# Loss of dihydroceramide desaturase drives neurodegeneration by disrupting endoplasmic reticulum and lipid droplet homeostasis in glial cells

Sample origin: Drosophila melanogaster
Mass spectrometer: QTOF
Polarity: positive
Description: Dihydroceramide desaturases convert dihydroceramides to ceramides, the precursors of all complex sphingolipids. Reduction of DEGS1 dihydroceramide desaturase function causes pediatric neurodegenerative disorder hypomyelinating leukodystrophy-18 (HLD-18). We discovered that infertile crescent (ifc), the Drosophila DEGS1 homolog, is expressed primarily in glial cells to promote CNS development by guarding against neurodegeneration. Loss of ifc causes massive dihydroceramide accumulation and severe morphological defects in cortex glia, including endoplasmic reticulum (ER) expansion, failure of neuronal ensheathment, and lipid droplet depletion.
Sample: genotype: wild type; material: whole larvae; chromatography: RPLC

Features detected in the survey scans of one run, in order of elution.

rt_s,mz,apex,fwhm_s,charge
258,356.283,3.1e3,8,-
258,474.146,1.5e3,6,-
259,397.292,2.5e3,8,1
259,480.336,1.8e3,7,2
259,357.298,1.6e3,9,-
260,412.342,4.8e3,7,1
261,355.284,5.4e3,6,-
261,417.333,4.0e3,7,1
261,474.415,3.5e3,6,1
261,460.399,1.8e3,7,1
261,373.295,4.5e3,6,1
261,390.322,4.3e3,7,1
262,411.251,4.5e3,7,1
263,422.230,7.5e3,6,1
263,428.312,2.9e3,5,-
263,457.363,1.4e3,5,-
264,398.327,4.9e3,7,-
264,485.395,4.9e3,6,1
264,898.609,2.4e3,7,1
264,458.323,2.4e3,4,1
264,148.061,1.5e3,6,-
265,1016.691,1.4e3,4,-
265,330.336,2.0e3,7,1
267,855.586,2.7e3,7,-
268,854.583,4.7e3,8,-
269,569.302,4.5e3,6,1
269,591.284,2.2e3,6,1
269,436.310,1.9e3,10,2
269,240.229,1.6e3,69,-
270,394.307,3.2e3,6,1
270,110.009,3.4e3,206,-
273,326.378,3.4e3,5,1
274,392.280,3.2e3,5,1
274,411.094,3.1e3,5,1
274,149.045,1.7e3,5,-
274,297.082,3.9e3,5,1
274,427.068,2.1e3,6,1
274,371.102,1.6e3,5,-
275,389.112,5.7e3,6,1
275,223.064,3.8e3,6,1
